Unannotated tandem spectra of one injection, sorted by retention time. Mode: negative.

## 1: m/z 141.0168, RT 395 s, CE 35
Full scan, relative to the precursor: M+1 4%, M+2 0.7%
- tall (>40%): 59.0135

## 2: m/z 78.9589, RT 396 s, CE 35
- tall (>40%): 78.9587
- short (<10%): 62.9637

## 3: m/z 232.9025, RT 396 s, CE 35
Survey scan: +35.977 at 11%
- tall (>40%): 78.9587,96.9693
- medium (10-40%): 59.0134
- short (<10%): 58.9650,120.8387,161.0596,204.1764

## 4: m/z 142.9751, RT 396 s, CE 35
- tall (>40%): 59.0135
- short (<10%): 78.9587,80.9162,96.9690

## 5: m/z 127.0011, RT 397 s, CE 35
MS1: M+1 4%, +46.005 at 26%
- tall (>40%): 59.0135
- medium (10-40%): 98.2159
- short (<10%): 53.3805,56.8648,59.9111,61.3502,62.6346,66.9395,69.3118,69.7305,109.3251,114.6599

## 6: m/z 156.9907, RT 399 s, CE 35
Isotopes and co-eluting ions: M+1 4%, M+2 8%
- tall (>40%): 59.0135

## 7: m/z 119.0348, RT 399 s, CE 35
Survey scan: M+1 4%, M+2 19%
- tall (>40%): 59.0135

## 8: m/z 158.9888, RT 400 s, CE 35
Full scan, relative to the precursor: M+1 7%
- tall (>40%): 59.0135
- short (<10%): 61.0176

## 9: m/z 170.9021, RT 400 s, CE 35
- tall (>40%): 78.9587
- medium (10-40%): 96.9692
- short (<10%): 58.9923,64.0877,80.0552,111.9334,116.1302

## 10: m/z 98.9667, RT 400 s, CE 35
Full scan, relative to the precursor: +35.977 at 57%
- tall (>40%): 60.9929,80.9628
- medium (10-40%): 54.4053,59.0135,88.8499,95.4434

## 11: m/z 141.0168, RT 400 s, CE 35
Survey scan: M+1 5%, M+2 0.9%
- tall (>40%): 59.0135

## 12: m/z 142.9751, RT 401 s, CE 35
- tall (>40%): 59.0135
- short (<10%): 78.9585,80.9163

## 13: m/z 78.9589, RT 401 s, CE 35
- tall (>40%): 78.9587
- short (<10%): 62.9637

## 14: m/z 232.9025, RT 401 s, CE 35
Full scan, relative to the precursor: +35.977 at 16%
- tall (>40%): 78.9587,96.9692
- medium (10-40%): 59.0134
- short (<10%): 73.9357,74.0246,98.0991,114.0838,126.1198,161.0604,162.8703,164.1951,211.2099

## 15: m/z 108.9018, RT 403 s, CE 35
- tall (>40%): 63.2924,64.3992,70.2591,76.1909,77.6393,78.6302,88.0001

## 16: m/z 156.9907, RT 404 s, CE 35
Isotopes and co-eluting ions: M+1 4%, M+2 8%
- tall (>40%): 59.0135

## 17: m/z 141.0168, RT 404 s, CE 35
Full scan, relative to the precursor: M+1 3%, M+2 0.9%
- tall (>40%): 59.0135

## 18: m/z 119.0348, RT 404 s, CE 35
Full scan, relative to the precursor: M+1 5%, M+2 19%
- tall (>40%): 59.0135

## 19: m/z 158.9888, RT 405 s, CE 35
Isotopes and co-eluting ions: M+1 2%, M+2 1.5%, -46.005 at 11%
- tall (>40%): 59.0135
- short (<10%): 61.0175

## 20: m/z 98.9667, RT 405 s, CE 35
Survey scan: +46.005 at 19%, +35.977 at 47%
- tall (>40%): 60.9927
- medium (10-40%): 56.0851,59.0134,80.9628

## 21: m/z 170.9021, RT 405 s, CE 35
- tall (>40%): 78.9587
- medium (10-40%): 96.9692
- short (<10%): 55.0509

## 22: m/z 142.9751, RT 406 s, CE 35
- tall (>40%): 59.0135
- short (<10%): 78.9586,80.9163

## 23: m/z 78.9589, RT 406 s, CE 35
- tall (>40%): 78.9587
- short (<10%): 68.7126

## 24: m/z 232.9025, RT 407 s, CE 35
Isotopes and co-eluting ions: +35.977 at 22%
- tall (>40%): 78.9587,96.9692
- medium (10-40%): 59.0133
- short (<10%): 61.9265,106.0750,154.0900,161.0602,195.7914,227.8975

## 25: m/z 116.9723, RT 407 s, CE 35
- tall (>40%): 59.0134,73.0290,99.9252
- medium (10-40%): 66.0515

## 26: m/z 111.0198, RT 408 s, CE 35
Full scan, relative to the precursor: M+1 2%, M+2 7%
- tall (>40%): 111.0195
- medium (10-40%): 60.6893,75.7354,79.1152,90.5983,101.9500

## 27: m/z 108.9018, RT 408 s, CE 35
- tall (>40%): 51.0070,57.4922,58.8219,59.2227

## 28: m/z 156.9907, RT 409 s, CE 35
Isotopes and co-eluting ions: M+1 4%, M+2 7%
- tall (>40%): 59.0135

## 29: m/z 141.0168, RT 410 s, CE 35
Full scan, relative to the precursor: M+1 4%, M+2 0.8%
- tall (>40%): 59.0135

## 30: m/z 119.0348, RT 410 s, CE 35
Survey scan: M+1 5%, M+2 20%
- tall (>40%): 59.0135

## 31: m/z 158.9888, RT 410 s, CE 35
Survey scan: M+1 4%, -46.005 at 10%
- tall (>40%): 59.0135
- short (<10%): 61.0176

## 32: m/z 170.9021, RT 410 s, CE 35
- tall (>40%): 78.9587
- medium (10-40%): 96.9693
- short (<10%): 103.1327

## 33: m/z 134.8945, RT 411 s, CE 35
- tall (>40%): 59.0134,78.9587,134.8942
- medium (10-40%): 74.9607,85.9371,92.0249,99.9254,107.0355,125.0004

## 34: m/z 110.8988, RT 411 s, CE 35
- tall (>40%): 64.9333,67.0629,69.8942,81.8976,86.9970

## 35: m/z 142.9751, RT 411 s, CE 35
- tall (>40%): 59.0135
- short (<10%): 78.9585,80.9162

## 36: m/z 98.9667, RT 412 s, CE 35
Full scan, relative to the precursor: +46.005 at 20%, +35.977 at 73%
- tall (>40%): 60.9927
- medium (10-40%): 59.0134,64.8687,71.7519,72.1803,73.8605,75.1289,75.2080,80.9628

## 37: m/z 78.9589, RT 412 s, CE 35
- tall (>40%): 78.9587
- medium (10-40%): 63.8858,69.1438,70.3272
- short (<10%): 52.2373,53.2774,55.5207,56.0577,57.6526,63.8839,75.3057

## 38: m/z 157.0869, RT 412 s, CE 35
- tall (>40%): 59.0135

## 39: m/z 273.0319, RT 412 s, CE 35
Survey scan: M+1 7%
- tall (>40%): 171.9835,273.0313
- medium (10-40%): 59.0135,59.0152,68.9936,117.9878,150.0005,188.9940,248.1078

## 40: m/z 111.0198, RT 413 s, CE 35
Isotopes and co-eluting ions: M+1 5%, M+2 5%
- tall (>40%): 111.0197
- medium (10-40%): 52.5564,55.1383,56.1086,59.0166,91.3980,91.7583,99.2444

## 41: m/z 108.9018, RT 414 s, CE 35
- tall (>40%): 70.7915,90.2404,96.1820,97.0506,97.5208

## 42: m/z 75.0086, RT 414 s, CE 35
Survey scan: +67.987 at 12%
- tall (>40%): 75.0084

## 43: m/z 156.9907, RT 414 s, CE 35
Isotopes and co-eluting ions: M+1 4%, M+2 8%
- tall (>40%): 59.0135

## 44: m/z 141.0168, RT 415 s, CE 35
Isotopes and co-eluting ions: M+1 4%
- tall (>40%): 59.0135

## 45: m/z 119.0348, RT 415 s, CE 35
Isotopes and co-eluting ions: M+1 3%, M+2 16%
- tall (>40%): 59.0135

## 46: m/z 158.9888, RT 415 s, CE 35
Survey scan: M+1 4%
- tall (>40%): 59.0135
- short (<10%): 60.0168,61.0176

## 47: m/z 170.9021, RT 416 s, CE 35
- tall (>40%): 78.9587
- medium (10-40%): 96.9693
- short (<10%): 55.9323,57.9363,127.0761,168.0416

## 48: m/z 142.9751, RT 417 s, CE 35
- tall (>40%): 59.0135
- short (<10%): 80.9164

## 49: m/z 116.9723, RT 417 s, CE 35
- tall (>40%): 59.0134,73.0290,75.0081,99.9255
- medium (10-40%): 73.0312,79.8689

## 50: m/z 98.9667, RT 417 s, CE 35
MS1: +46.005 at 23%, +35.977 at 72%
- tall (>40%): 60.9928
- medium (10-40%): 58.1913,58.4815,58.8656,59.0134,59.5229,75.7383,80.5588

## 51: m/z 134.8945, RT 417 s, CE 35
- tall (>40%): 59.0134,134.8941
- medium (10-40%): 58.0877,96.9693,99.9252,107.0361

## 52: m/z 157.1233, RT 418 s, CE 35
- tall (>40%): 59.0135

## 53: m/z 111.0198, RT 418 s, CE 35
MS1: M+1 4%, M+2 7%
- tall (>40%): 111.0196
- medium (10-40%): 50.3286,68.1748,89.8107,97.2084

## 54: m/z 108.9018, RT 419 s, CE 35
- tall (>40%): 60.7733,64.0477,65.7569

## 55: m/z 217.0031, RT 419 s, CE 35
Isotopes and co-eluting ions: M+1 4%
- tall (>40%): 59.0135
- medium (10-40%): 174.9920
- short (<10%): 94.1282,183.2361

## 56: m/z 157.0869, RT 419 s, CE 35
- tall (>40%): 59.0135

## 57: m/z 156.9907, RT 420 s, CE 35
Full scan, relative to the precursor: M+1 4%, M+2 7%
- tall (>40%): 59.0135

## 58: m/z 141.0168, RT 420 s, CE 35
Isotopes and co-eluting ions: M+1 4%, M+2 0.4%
- tall (>40%): 59.0135

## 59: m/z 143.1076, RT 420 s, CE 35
- tall (>40%): 59.0135
- short (<10%): 143.1073

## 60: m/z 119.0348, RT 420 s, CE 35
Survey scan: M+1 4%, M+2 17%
- tall (>40%): 59.0135

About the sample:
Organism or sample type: Vibrio cholerae
Mass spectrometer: Thermo Fusion Orbitrap
Material: bacterial cells
Strain: N16961 background
Method: hilic neg
This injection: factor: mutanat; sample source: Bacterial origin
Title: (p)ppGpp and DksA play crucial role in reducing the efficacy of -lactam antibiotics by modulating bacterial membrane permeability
